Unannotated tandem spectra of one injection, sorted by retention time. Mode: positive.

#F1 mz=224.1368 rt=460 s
peaks:
  91.054: 54
  91.071: 12
  93.071: 61
  95.051: 11
  104.050: 17
  106.062: 7
  119.047: 14
  121.066: 40
  154.066: 7
  164.984: 10
  165.054: 100
  165.070: 16
  166.060: 25
  222.114: 9

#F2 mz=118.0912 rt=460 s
peaks:
  86.102: 7
  90.948: 6
  105.037: 9
  118.087: 100

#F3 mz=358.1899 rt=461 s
peaks:
  91.054: 33
  121.077: 28
  122.079: 14
  165.068: 11
  182.096: 16
  183.105: 14
  211.122: 22
  212.109: 59
  212.119: 36
  213.109: 27
  220.096: 14
  232.110: 15
  340.165: 100
  340.186: 15

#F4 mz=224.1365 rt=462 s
peaks:
  91.054: 74
  92.064: 13
  93.068: 33
  103.052: 17
  104.046: 10
  107.052: 11
  118.063: 6
  119.047: 17
  121.027: 11
  121.068: 39
  151.028: 7
  165.055: 100
  165.070: 15
  207.089: 9

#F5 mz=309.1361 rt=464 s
peaks:
  130.064: 52
  132.045: 67
  149.019: 29
  150.984: 27
  151.076: 27
  154.102: 25
  158.065: 84
  159.017: 24
  164.071: 41
  168.078: 27
  176.027: 40
  188.985: 25
  263.116: 100
  276.911: 34

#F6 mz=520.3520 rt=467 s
peaks:
  89.067: 11
  133.085: 33
  177.111: 14
  178.113: 9
  210.089: 9
  229.063: 9
  265.163: 11
  327.202: 9
  459.274: 12
  475.215: 10
  503.301: 100
  503.371: 14
  504.302: 15
  504.317: 12

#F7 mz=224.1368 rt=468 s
peaks:
  79.055: 14
  80.058: 13
  91.054: 60
  93.070: 100
  95.051: 16
  119.051: 45
  121.064: 73
  154.991: 9
  163.040: 12
  163.085: 11
  165.055: 96
  165.071: 29
  176.999: 9
  212.962: 9

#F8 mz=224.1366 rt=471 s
peaks:
  77.038: 12
  91.053: 41
  93.069: 58
  120.060: 10
  120.956: 9
  121.064: 31
  135.036: 7
  149.024: 10
  163.035: 11
  164.038: 7
  165.055: 100
  166.056: 28
  206.086: 9
  222.111: 10

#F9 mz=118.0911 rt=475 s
peaks:
  80.945: 10
  88.909: 11
  89.037: 12
  111.993: 11
  113.964: 9
  115.057: 10
  118.088: 100

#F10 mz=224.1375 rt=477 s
peaks:
  81.036: 8
  91.055: 81
  93.070: 79
  95.052: 19
  103.054: 20
  119.050: 31
  121.065: 43
  122.085: 8
  163.042: 18
  164.020: 9
  165.056: 100
  178.121: 20
  190.090: 9
  193.111: 14

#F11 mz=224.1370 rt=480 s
peaks:
  77.040: 9
  91.053: 32
  92.064: 12
  93.070: 51
  95.048: 9
  103.055: 8
  105.047: 6
  114.968: 6
  121.065: 23
  121.077: 6
  136.041: 7
  149.030: 9
  149.998: 6
  165.057: 100

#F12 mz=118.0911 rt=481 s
peaks:
  76.056: 35
  88.932: 88
  115.052: 100

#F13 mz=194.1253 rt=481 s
peaks:
  79.057: 7
  89.043: 6
  105.075: 13
  106.051: 7
  107.049: 43
  108.019: 8
  110.074: 7
  130.929: 7
  133.069: 6
  135.044: 100
  136.049: 19
  138.068: 8
  176.070: 7
  176.122: 7

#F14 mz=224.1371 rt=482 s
peaks:
  79.061: 13
  91.054: 77
  92.058: 16
  93.069: 68
  94.073: 10
  103.054: 13
  120.057: 16
  121.066: 64
  121.081: 9
  161.966: 9
  163.037: 17
  165.055: 100
  165.075: 17
  166.060: 16

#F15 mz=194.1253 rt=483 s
peaks:
  89.037: 17
  107.048: 52
  113.054: 11
  117.035: 10
  123.090: 10
  133.066: 16
  134.061: 19
  135.043: 100
  136.045: 18
  138.063: 15
  141.977: 10
  175.019: 10
  192.137: 15
  194.128: 13

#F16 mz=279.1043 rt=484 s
peaks:
  129.073: 9
  133.022: 9
  134.971: 9
  136.954: 9
  149.024: 100
  150.027: 13
  153.955: 14
  153.963: 10
  194.994: 12
  201.049: 23
  205.018: 14
  219.048: 30
  219.064: 23
  251.149: 10

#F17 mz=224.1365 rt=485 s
peaks:
  86.058: 7
  91.055: 39
  92.056: 10
  93.070: 59
  93.087: 11
  103.055: 8
  119.049: 14
  120.054: 6
  121.066: 25
  136.077: 6
  155.973: 8
  165.054: 100
  165.075: 19
  166.060: 8

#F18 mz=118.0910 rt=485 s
peaks:
  72.938: 37
  113.962: 55
  114.044: 100

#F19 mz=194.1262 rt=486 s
peaks:
  92.898: 12
  105.069: 34
  106.070: 11
  107.048: 42
  107.059: 11
  116.017: 12
  133.066: 26
  134.070: 12
  135.043: 100
  135.063: 14
  136.052: 23
  156.994: 16
  170.047: 11
  194.123: 51

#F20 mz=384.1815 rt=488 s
peaks:
  92.048: 4
  119.064: 4
  130.049: 7
  135.081: 7
  147.076: 6
  166.065: 4
  182.086: 4
  183.091: 8
  210.103: 11
  211.086: 13
  211.107: 4
  238.098: 100
  238.143: 4
  239.104: 30

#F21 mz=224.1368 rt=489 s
peaks:
  90.947: 7
  91.054: 83
  92.057: 12
  93.069: 68
  103.057: 11
  119.048: 25
  120.050: 12
  121.030: 7
  121.051: 13
  121.066: 33
  141.070: 7
  163.077: 11
  165.057: 100
  166.059: 13

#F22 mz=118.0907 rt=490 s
peaks:
  91.057: 48
  102.046: 48
  103.069: 29
  105.037: 48
  108.040: 100
  112.050: 39

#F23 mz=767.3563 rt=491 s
peaks:
  130.049: 11
  147.075: 6
  238.098: 87
  238.127: 5
  238.299: 3
  239.101: 23
  240.111: 3
  246.116: 4
  254.119: 2
  384.168: 100
  384.245: 6
  385.172: 21
  385.202: 3
  385.232: 3

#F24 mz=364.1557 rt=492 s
peaks:
  92.049: 21
  114.051: 9
  115.062: 12
  120.046: 19
  167.075: 68
  168.073: 14
  168.980: 9
  196.074: 14
  207.904: 10
  223.094: 12
  238.097: 14
  249.075: 23
  255.063: 21
  255.079: 100

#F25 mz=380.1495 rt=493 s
peaks:
  129.066: 19
  136.066: 22
  150.973: 17
  167.067: 40
  172.089: 22
  195.092: 23
  232.072: 18
  238.099: 100
  255.075: 42
  260.089: 24
  279.959: 22
  288.998: 18
  329.155: 30
  342.957: 26

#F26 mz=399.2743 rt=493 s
peaks:
  92.049: 56
  121.063: 30
  130.049: 22
  130.066: 22
  135.053: 22
  147.076: 21
  184.063: 21
  236.078: 29
  246.095: 25
  255.077: 29
  266.116: 100
  266.129: 35
  269.084: 22
  269.105: 35

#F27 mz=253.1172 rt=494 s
peaks:
  108.079: 26
  118.101: 27
  120.077: 28
  121.050: 30
  123.080: 34
  133.099: 33
  135.975: 25
  138.043: 28
  149.985: 39
  190.117: 26
  193.090: 100
  194.941: 28
  236.113: 25
  251.235: 28

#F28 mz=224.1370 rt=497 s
peaks:
  91.053: 26
  91.078: 11
  92.047: 9
  92.059: 18
  93.070: 84
  103.049: 9
  104.051: 12
  119.048: 15
  121.066: 52
  138.045: 11
  163.040: 13
  165.054: 100
  166.055: 19
  204.135: 9

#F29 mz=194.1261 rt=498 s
peaks:
  89.043: 14
  89.050: 14
  91.052: 13
  97.037: 13
  105.070: 34
  105.077: 28
  107.047: 40
  115.058: 29
  134.003: 13
  134.069: 13
  135.044: 100
  136.046: 16
  138.079: 15
  151.050: 13

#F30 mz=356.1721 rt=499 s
peaks:
  91.056: 100
  154.090: 34
  156.090: 12
  157.113: 12
  182.086: 12
  182.098: 17
  210.088: 42
  210.103: 12
  225.028: 12
  227.118: 42
  249.099: 22
  271.069: 12
  279.980: 12
  354.279: 13

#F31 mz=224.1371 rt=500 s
peaks:
  90.049: 8
  91.057: 65
  92.047: 9
  93.071: 89
  94.073: 13
  121.064: 72
  122.034: 9
  130.007: 9
  140.027: 9
  148.961: 12
  163.073: 8
  165.053: 100
  166.044: 9
  175.999: 8

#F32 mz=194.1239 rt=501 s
peaks:
  89.036: 12
  90.046: 14
  92.903: 11
  95.085: 15
  105.070: 11
  107.048: 31
  107.075: 11
  118.039: 14
  122.089: 15
  133.064: 24
  135.042: 100
  135.068: 14
  138.069: 18
  150.083: 11

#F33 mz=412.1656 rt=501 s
peaks:
  129.076: 74
  130.063: 69
  167.086: 88
  194.100: 79
  210.092: 74
  220.074: 57
  221.077: 60
  221.113: 83
  222.093: 99
  237.115: 54
  254.927: 68
  265.101: 79
  283.105: 100
  368.167: 56

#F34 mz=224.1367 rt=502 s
peaks:
  77.036: 15
  79.053: 11
  91.055: 60
  93.070: 59
  95.046: 14
  103.057: 13
  115.057: 8
  119.051: 12
  119.090: 7
  121.063: 27
  145.066: 9
  163.042: 7
  165.056: 100
  165.068: 27

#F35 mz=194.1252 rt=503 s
peaks:
  89.037: 7
  90.046: 8
  103.054: 8
  105.069: 12
  107.050: 35
  111.077: 7
  119.953: 7
  133.063: 30
  135.044: 100
  136.048: 18
  137.050: 7
  152.070: 7
  164.983: 7
  192.151: 7

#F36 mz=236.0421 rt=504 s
peaks:
  72.943: 18
  125.007: 35
  134.973: 28
  137.004: 22
  142.959: 24
  158.974: 20
  174.092: 100
  191.125: 19
  193.013: 29
  193.028: 64
  194.991: 20
  195.095: 19
  220.097: 38
  231.947: 19

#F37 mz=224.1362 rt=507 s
peaks:
  78.045: 7
  81.033: 7
  84.012: 7
  91.054: 43
  93.070: 66
  94.074: 12
  95.053: 10
  110.954: 6
  121.067: 37
  147.041: 7
  163.039: 18
  165.054: 100
  166.060: 29
  183.064: 8

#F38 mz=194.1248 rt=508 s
peaks:
  104.079: 9
  105.072: 13
  107.049: 47
  108.049: 9
  133.063: 13
  135.044: 100
  136.055: 14
  138.067: 14
  139.070: 8
  140.992: 9
  143.052: 9
  153.057: 9
  160.053: 8
  192.145: 9

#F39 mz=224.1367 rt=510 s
peaks:
  79.060: 15
  91.053: 54
  93.069: 94
  103.054: 39
  119.050: 22
  121.065: 78
  121.078: 20
  122.070: 19
  163.039: 12
  165.056: 100
  166.048: 12
  166.058: 21
  180.143: 8
  222.111: 14

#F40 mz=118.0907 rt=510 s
peaks:
  72.938: 100
  73.887: 19
  115.057: 71

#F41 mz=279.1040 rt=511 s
peaks:
  149.025: 100
  153.957: 26
  171.034: 23
  173.044: 15
  173.052: 13
  174.058: 13
  176.983: 56
  177.982: 14
  194.996: 17
  201.046: 14
  205.019: 18
  219.061: 79
  219.114: 13
  220.061: 28

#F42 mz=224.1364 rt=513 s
peaks:
  79.066: 10
  91.054: 57
  92.056: 19
  93.070: 60
  93.084: 9
  94.073: 16
  119.078: 9
  121.064: 55
  122.068: 14
  135.044: 13
  164.047: 15
  165.054: 100
  165.079: 14
  203.134: 9

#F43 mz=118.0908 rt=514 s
peaks:
  73.939: 64
  83.043: 17
  105.040: 100
  106.099: 83
  115.055: 81
  116.069: 58

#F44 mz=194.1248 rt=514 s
peaks:
  79.057: 31
  89.037: 22
  89.055: 19
  105.070: 53
  107.049: 100
  107.075: 18
  109.104: 17
  121.106: 21
  125.008: 31
  133.064: 58
  134.070: 17
  135.044: 68
  136.050: 33
  155.980: 18

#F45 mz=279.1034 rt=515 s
peaks:
  121.030: 13
  132.992: 14
  133.022: 11
  136.954: 28
  149.025: 100
  153.955: 17
  163.975: 14
  166.000: 13
  176.984: 35
  177.987: 11
  183.037: 18
  201.043: 12
  219.032: 16
  219.057: 51

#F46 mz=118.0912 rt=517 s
peaks:
  90.949: 82
  99.015: 97
  107.021: 100
  114.039: 79

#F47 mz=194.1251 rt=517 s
peaks:
  79.054: 10
  91.045: 8
  92.050: 10
  101.940: 9
  105.071: 17
  106.070: 11
  107.048: 42
  128.018: 10
  133.065: 48
  134.937: 8
  135.044: 100
  136.045: 10
  155.976: 9
  157.058: 11

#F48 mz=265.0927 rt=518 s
peaks:
  92.049: 95
  93.057: 25
  94.064: 90
  108.957: 27
  116.044: 24
  117.966: 27
  120.044: 100
  120.054: 34
  163.964: 28
  175.092: 38
  219.072: 54
  219.156: 30
  219.945: 27
  226.966: 27

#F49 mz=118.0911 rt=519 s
peaks:
  74.944: 79
  76.936: 35
  77.932: 50
  87.002: 100
  96.010: 97
  105.038: 97
  105.876: 26
  108.117: 56
  112.990: 76

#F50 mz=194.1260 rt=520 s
peaks:
  103.055: 13
  104.052: 7
  105.069: 22
  107.048: 33
  107.061: 15
  133.066: 28
  133.099: 8
  135.043: 100
  135.061: 17
  138.074: 7
  148.042: 7
  152.066: 8
  190.958: 8
  192.141: 10

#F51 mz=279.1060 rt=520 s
peaks:
  105.035: 22
  121.028: 31
  136.957: 22
  149.023: 100
  158.967: 20
  173.050: 23
  176.989: 49
  178.998: 23
  196.003: 27
  201.045: 22
  214.958: 19
  215.029: 21
  219.038: 24
  219.057: 43

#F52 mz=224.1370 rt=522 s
peaks:
  77.038: 14
  78.039: 8
  89.039: 8
  91.056: 62
  93.070: 100
  103.068: 8
  119.047: 14
  121.051: 12
  121.065: 59
  121.075: 12
  135.043: 10
  165.053: 88
  201.034: 11
  201.980: 10

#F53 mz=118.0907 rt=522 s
peaks:
  97.033: 6
  102.057: 12
  104.891: 6
  118.087: 100

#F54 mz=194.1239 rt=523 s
peaks:
  77.046: 7
  85.028: 6
  89.037: 8
  104.059: 7
  105.068: 11
  107.053: 23
  133.065: 19
  133.080: 13
  133.103: 8
  135.045: 100
  136.050: 7
  141.959: 7
  147.110: 7
  194.126: 37

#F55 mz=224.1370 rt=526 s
peaks:
  78.046: 6
  91.053: 37
  92.057: 11
  93.071: 54
  103.054: 15
  108.913: 6
  119.046: 9
  120.061: 12
  121.066: 46
  160.996: 8
  161.967: 9
  165.056: 100
  169.943: 6
  179.120: 7

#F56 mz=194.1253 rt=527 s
peaks:
  103.059: 6
  105.070: 32
  105.092: 7
  107.050: 52
  107.950: 5
  108.052: 14
  133.064: 9
  135.045: 100
  138.054: 4
  138.067: 12
  171.034: 6
  175.005: 8
  176.072: 5
  179.023: 6

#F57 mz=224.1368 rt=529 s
peaks:
  85.008: 5
  91.054: 49
  91.068: 6
  93.069: 17
  103.063: 5
  111.987: 6
  120.052: 12
  121.065: 37
  147.088: 6
  160.984: 5
  164.043: 9
  165.055: 100
  180.004: 6
  222.119: 8

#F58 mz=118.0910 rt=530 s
peaks:
  83.926: 37
  98.940: 53
  104.976: 39
  105.032: 61
  114.021: 100

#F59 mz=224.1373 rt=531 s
peaks:
  91.055: 100
  92.058: 11
  93.071: 61
  94.071: 6
  95.048: 11
  97.020: 6
  119.050: 32
  121.063: 42
  121.082: 12
  153.967: 6
  161.081: 6
  165.054: 93
  166.059: 9
  169.971: 6

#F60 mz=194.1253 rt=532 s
peaks:
  90.049: 10
  95.052: 11
  105.070: 37
  107.049: 73
  119.060: 10
  125.012: 11
  133.070: 21
  135.042: 100
  135.053: 18
  136.046: 16
  140.949: 10
  151.024: 10
  154.920: 10
  192.135: 18

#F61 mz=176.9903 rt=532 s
peaks:
  78.997: 8
  93.060: 22
  103.054: 20
  125.010: 14
  132.997: 19
  135.132: 4
  137.038: 100
  139.018: 19
  139.043: 17
  140.016: 25
  149.160: 8
  160.065: 22
  162.107: 10
  168.972: 25

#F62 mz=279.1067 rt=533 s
peaks:
  129.064: 16
  149.023: 88
  149.039: 20
  153.980: 17
  171.031: 20
  173.051: 27
  176.985: 63
  177.978: 20
  179.003: 15
  183.037: 41
  194.995: 20
  201.042: 27
  219.059: 100
  236.033: 15

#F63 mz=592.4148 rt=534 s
peaks:
  89.059: 14
  133.081: 17
  159.098: 9
  213.160: 9
  319.213: 9
  356.082: 9
  401.126: 11
  410.748: 11
  462.286: 9
  494.931: 13
  575.339: 47
  575.362: 100
  575.475: 14
  576.382: 50

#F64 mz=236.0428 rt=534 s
peaks:
  119.053: 29
  125.003: 52
  130.979: 31
  132.990: 31
  147.075: 29
  148.990: 31
  152.992: 29
  153.956: 46
  154.087: 27
  176.983: 100
  176.997: 55
  194.996: 44
  195.981: 28
  215.109: 30

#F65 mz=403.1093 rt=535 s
peaks:
  92.047: 22
  139.051: 20
  155.054: 27
  179.051: 31
  179.062: 30
  241.101: 19
  253.066: 21
  268.098: 31
  295.092: 35
  296.070: 21
  345.086: 46
  385.064: 19
  385.083: 100
  386.081: 49

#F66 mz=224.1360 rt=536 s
peaks:
  84.964: 8
  91.054: 67
  92.057: 15
  93.070: 64
  106.036: 10
  108.021: 9
  116.996: 9
  119.045: 17
  121.069: 32
  121.079: 17
  145.062: 8
  163.970: 8
  165.054: 100
  166.064: 22

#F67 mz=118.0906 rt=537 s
peaks:
  84.079: 8
  88.935: 34
  103.060: 46
  105.038: 100
  106.949: 41
  108.970: 41
  110.063: 10
  113.966: 31

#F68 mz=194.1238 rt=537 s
peaks:
  77.037: 19
  90.046: 9
  97.036: 10
  105.072: 48
  106.074: 19
  107.052: 36
  133.064: 17
  133.074: 15
  135.045: 100
  136.077: 9
  138.069: 25
  174.985: 10
  175.017: 9
  194.120: 41

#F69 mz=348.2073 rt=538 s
peaks:
  106.066: 23
  115.053: 14
  118.067: 14
  132.077: 13
  143.077: 13
  146.062: 54
  174.128: 24
  197.117: 16
  202.124: 100
  203.129: 39
  219.150: 12
  220.152: 14
  240.133: 10
  284.928: 13

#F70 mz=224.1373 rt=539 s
peaks:
  79.054: 10
  91.054: 39
  93.042: 6
  93.068: 50
  95.049: 8
  107.045: 6
  114.978: 6
  119.048: 5
  121.066: 32
  165.056: 100
  165.988: 8
  166.057: 27
  173.090: 6
  196.138: 6

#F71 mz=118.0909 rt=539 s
peaks:
  100.078: 7
  115.961: 6
  118.088: 100

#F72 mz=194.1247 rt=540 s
peaks:
  77.038: 7
  78.998: 7
  104.056: 7
  105.070: 31
  106.075: 7
  107.046: 33
  134.070: 6
  135.045: 100
  135.072: 9
  136.051: 15
  138.077: 7
  152.104: 6
  154.123: 7
  160.988: 6

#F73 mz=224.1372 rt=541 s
peaks:
  77.041: 7
  79.054: 10
  91.053: 67
  91.076: 7
  93.070: 39
  93.078: 18
  95.047: 11
  103.055: 15
  119.058: 7
  120.057: 12
  121.063: 47
  121.081: 9
  165.055: 100
  166.066: 15

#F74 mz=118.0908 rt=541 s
peaks:
  83.087: 2
  90.903: 6
  96.040: 9
  103.054: 10
  105.040: 9
  113.965: 12
  115.055: 8
  118.087: 100

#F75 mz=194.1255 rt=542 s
peaks:
  80.067: 6
  94.045: 5
  105.077: 8
  107.048: 20
  107.051: 28
  133.058: 7
  133.068: 12
  135.044: 100
  136.049: 9
  138.065: 9
  152.998: 5
  153.053: 5
  183.994: 6
  188.988: 5

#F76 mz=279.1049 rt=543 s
peaks:
  121.028: 18
  129.072: 9
  148.984: 10
  149.024: 100
  153.075: 9
  153.964: 13
  154.076: 9
  155.085: 12
  158.970: 12
  162.967: 11
  167.037: 9
  176.985: 50
  203.004: 10
  219.057: 58

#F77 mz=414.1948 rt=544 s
peaks:
  147.076: 13
  149.048: 5
  151.070: 6
  182.086: 10
  191.061: 5
  209.093: 7
  210.104: 5
  236.078: 11
  241.099: 26
  245.098: 5
  268.108: 100
  268.149: 16
  269.115: 21
  269.129: 8

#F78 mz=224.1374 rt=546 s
peaks:
  91.054: 39
  93.070: 69
  93.098: 6
  95.048: 6
  119.064: 11
  119.076: 8
  121.065: 57
  122.071: 8
  136.063: 6
  141.016: 6
  165.054: 100
  166.057: 9
  173.911: 7
  202.025: 6

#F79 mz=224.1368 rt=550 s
peaks:
  77.036: 12
  79.054: 23
  83.088: 7
  90.903: 10
  91.056: 62
  92.061: 19
  93.071: 40
  93.081: 12
  94.071: 12
  115.053: 8
  119.052: 9
  121.064: 44
  165.053: 100
  224.141: 31

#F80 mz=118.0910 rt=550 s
peaks:
  91.057: 44
  96.008: 100
  96.035: 82
  96.867: 64
  98.959: 41
  105.039: 85
  110.987: 85
  112.969: 85

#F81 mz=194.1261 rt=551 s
peaks:
  79.054: 9
  80.058: 8
  103.058: 16
  105.071: 7
  107.048: 56
  107.057: 17
  110.071: 7
  133.066: 63
  134.069: 16
  135.046: 100
  136.902: 6
  138.068: 11
  176.072: 6
  192.136: 15

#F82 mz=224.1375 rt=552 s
peaks:
  91.053: 58
  92.051: 9
  92.061: 11
  93.069: 94
  105.031: 9
  107.048: 11
  118.040: 9
  119.048: 18
  121.066: 75
  121.963: 9
  163.042: 17
  164.048: 9
  165.056: 100
  167.052: 10

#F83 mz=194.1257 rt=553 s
peaks:
  75.026: 7
  79.055: 18
  105.070: 42
  106.075: 8
  107.050: 52
  118.048: 8
  132.075: 9
  133.064: 20
  134.074: 8
  135.045: 100
  136.047: 16
  136.077: 9
  153.946: 8
  166.032: 9

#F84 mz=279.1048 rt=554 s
peaks:
  101.970: 12
  125.966: 14
  141.009: 13
  149.024: 100
  149.037: 18
  153.953: 24
  173.051: 19
  173.104: 12
  176.984: 39
  184.089: 20
  194.996: 22
  219.059: 52
  220.060: 14
  223.027: 14

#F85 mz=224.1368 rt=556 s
peaks:
  79.064: 9
  91.055: 67
  93.070: 67
  103.054: 21
  119.047: 20
  121.065: 61
  122.067: 8
  135.042: 8
  148.020: 9
  163.040: 8
  163.084: 11
  163.114: 8
  165.053: 100
  206.113: 8

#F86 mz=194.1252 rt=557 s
peaks:
  81.040: 10
  89.056: 9
  90.046: 18
  105.071: 40
  106.074: 15
  107.049: 56
  115.055: 8
  116.984: 9
  123.038: 10
  134.068: 16
  135.043: 100
  138.064: 18
  139.063: 9
  192.141: 9

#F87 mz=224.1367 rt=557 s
peaks:
  91.055: 43
  93.070: 63
  109.992: 9
  119.049: 22
  121.062: 34
  132.957: 14
  140.949: 8
  163.039: 12
  165.054: 100
  165.082: 10
  166.057: 12
  170.025: 8
  206.187: 8
  208.139: 8

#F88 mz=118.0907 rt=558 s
peaks:
  76.039: 15
  87.002: 100
  108.064: 79

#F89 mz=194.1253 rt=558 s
peaks:
  89.036: 19
  100.990: 10
  105.070: 60
  107.047: 87
  107.063: 23
  108.056: 23
  133.064: 28
  133.080: 10
  135.043: 100
  135.055: 20
  158.019: 9
  169.020: 10
  177.071: 9
  194.121: 71

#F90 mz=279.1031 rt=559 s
peaks:
  136.952: 38
  149.023: 100
  149.036: 16
  149.051: 16
  153.956: 31
  171.037: 35
  176.984: 48
  178.997: 30
  194.998: 17
  197.012: 16
  201.046: 18
  202.049: 17
  219.020: 16
  219.058: 81

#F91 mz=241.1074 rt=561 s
peaks:
  102.093: 25
  105.043: 24
  105.955: 22
  107.058: 24
  112.953: 30
  132.029: 23
  142.946: 22
  159.973: 100
  173.082: 28
  177.038: 22
  177.958: 33
  184.008: 24
  199.045: 28
  202.860: 26
